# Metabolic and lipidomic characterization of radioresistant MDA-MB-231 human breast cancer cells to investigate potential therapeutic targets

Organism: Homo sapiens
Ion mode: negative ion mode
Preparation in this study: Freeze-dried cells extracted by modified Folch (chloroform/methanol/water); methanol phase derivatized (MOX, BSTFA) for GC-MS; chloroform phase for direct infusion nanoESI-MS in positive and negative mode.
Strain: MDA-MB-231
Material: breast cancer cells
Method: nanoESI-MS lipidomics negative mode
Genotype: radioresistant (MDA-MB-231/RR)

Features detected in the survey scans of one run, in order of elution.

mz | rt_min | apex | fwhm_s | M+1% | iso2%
594.8 | 0.02 | 5.0e3 | 6 | - | -
616.8 | 0.02 | 4.3e3 | 3 | - | -
599.5 | 0.02 | 3.6e3 | 4 | - | -
747.6 | 0.03 | 7.4e3 | 2 | - | -
575.6 | 0.03 | 3.2e3 | 1 | - | -
748.6 | 0.03 | 7.2e3 | 2 | - | -
595.7 | 0.03 | 4.6e3 | 3 | - | -
783.8 | 0.03 | 4.5e3 | 7 | - | -
818.5 | 0.03 | 5.3e3 | 2 | - | -
1060.1 | 0.03 | 3.1e3 | 2 | - | -
886.7 | 0.04 | 4.8e3 | 1 | - | -
806.4 | 0.04 | 4.4e3 | 2 | - | -
568.7 | 0.04 | 3.2e3 | 2 | - | -
549.5 | 0.04 | 3.1e3 | 2 | - | -
593.5 | 0.04 | 5.2e3 | 3 | - | -
566.4 | 0.04 | 7.3e3 | 1 | - | -
761.8 | 0.04 | 4.1e3 | 1 | - | -
777.5 | 0.04 | 3.0e3 | 7 | - | -
1084.4 | 0.05 | 4.4e3 | 7 | - | -
1040.7 | 0.05 | 3.8e3 | 8 | - | -
581.8 | 0.05 | 3.7e3 | 4 | - | -
618.3 | 0.05 | 3.3e3 | 2 | - | -
578.7 | 0.05 | 4.0e3 | 2 | - | -
617.8 | 0.05 | 3.6e3 | 2 | - | -
641.0 | 0.05 | 3.2e3 | 3 | - | -
615.6 | 0.05 | 6.5e3 | 4 | - | -
885.2 | 0.06 | 6.8e3 | 1 | - | -
539.2 | 0.06 | 6.6e3 | 11 | - | -
577.2 | 0.06 | 4.8e3 | 12 | - | -
1041.1 | 0.06 | 3.1e3 | 4 | - | -
632.7 | 0.06 | 4.1e3 | 3 | - | -
509.5 | 0.06 | 3.5e3 | 2 | - | -
886.5 | 0.06 | 5.2e3 | 4 | - | -
762.6 | 0.06 | 3.7e3 | 2 | - | -
760.4 | 0.06 | 7.4e3 | 2 | - | -
561.6 | 0.06 | 7.3e3 | 2 | - | -
807.0 | 0.06 | 6.6e3 | 6 | - | -
615.2 | 0.06 | 4.1e3 | 5 | - | -
508.9 | 0.06 | 4.6e3 | 3 | - | -
591.8 | 0.06 | 4.0e3 | 2 | - | -
834.8 | 0.06 | 3.1e3 | 1 | - | -
761.1 | 0.07 | 6.0e3 | 3 | - | -
580.1 | 0.07 | 4.8e3 | 1 | - | -
567.1 | 0.07 | 6.2e3 | 3 | - | -
556.7 | 0.07 | 4.6e3 | 6 | - | -
1062.4 | 0.07 | 4.4e3 | 1 | - | -
534.1 | 0.07 | 3.8e3 | 8 | - | -
569.1 | 0.07 | 3.5e3 | 7 | - | -
628.2 | 0.07 | 3.4e3 | 4 | 65 | -
612.7 | 0.07 | 5.8e3 | 15 | - | -
588.1 | 0.07 | 5.4e3 | 1 | - | -
831.0 | 0.07 | 3.2e3 | 3 | - | -
535.5 | 0.07 | 6.5e3 | 2 | - | -
606.2 | 0.07 | 4.8e3 | 5 | - | -
539.9 | 0.07 | 3.9e3 | 4 | - | -
630.6 | 0.07 | 4.1e3 | 1 | - | -
538.9 | 0.08 | 6.5e3 | 10 | - | -
511.3 | 0.08 | 4.9e3 | 4 | 45 | -
534.0 | 0.08 | 4.6e3 | 2 | - | -
575.7 | 0.08 | 4.1e3 | 2 | - | -
537.8 | 0.08 | 3.7e3 | 1 | - | -
861.6 | 0.08 | 3.5e3 | 5 | - | -
774.5 | 0.08 | 3.4e3 | 5 | - | -
549.1 | 0.08 | 3.3e3 | 6 | - | -
782.6 | 0.08 | 3.1e3 | 3 | - | -
789.0 | 0.08 | 7.3e3 | 3 | 49 | -
593.2 | 0.08 | 4.2e3 | 4 | - | -
887.8 | 0.08 | 3.8e3 | 1 | - | -
744.6 | 0.08 | 3.3e3 | 10 | - | -
641.0 | 0.08 | 3.2e3 | 3 | - | -
888.5 | 0.08 | 3.2e3 | 7 | - | -
887.0 | 0.08 | 3.1e3 | 1 | - | -
606.9 | 0.08 | 6.6e3 | 2 | - | -
607.5 | 0.08 | 5.6e3 | 7 | - | -
625.7 | 0.08 | 3.1e3 | 1 | - | -
833.5 | 0.09 | 4.2e3 | 7 | - | -
569.2 | 0.09 | 3.7e3 | 6 | - | -
633.9 | 0.09 | 3.7e3 | 4 | - | -
1039.0 | 0.09 | 3.4e3 | 3 | - | -
598.1 | 0.09 | 5.0e3 | 9 | - | -
618.1 | 0.09 | 4.7e3 | 13 | - | -
887.6 | 0.09 | 4.6e3 | 6 | 57 | -
1063.6 | 0.09 | 4.0e3 | 4 | 95 | -
549.1 | 0.09 | 3.7e3 | 7 | - | -
791.4 | 0.09 | 3.3e3 | 9 | - | -
614.1 | 0.09 | 6.5e3 | 6 | - | -
534.5 | 0.09 | 5.6e3 | 3 | - | -
844.5 | 0.09 | 3.7e3 | 4 | - | -
744.7 | 0.09 | 3.2e3 | 1 | - | -
846.4 | 0.09 | 3.1e3 | 7 | - | -
818.4 | 0.09 | 6.5e3 | 5 | 63 | -
568.1 | 0.09 | 6.5e3 | 4 | - | -
575.9 | 0.09 | 5.0e3 | 8 | - | -
750.6 | 0.09 | 4.8e3 | 2 | - | -
863.6 | 0.09 | 4.6e3 | 7 | - | -
887.6 | 0.09 | 4.6e3 | 1 | 57 | -
719.6 | 0.09 | 4.4e3 | 4 | - | -
599.8 | 0.09 | 4.0e3 | 5 | - | -
1042.3 | 0.09 | 4.0e3 | 14 | - | -
577.0 | 0.09 | 3.8e3 | 11 | - | -
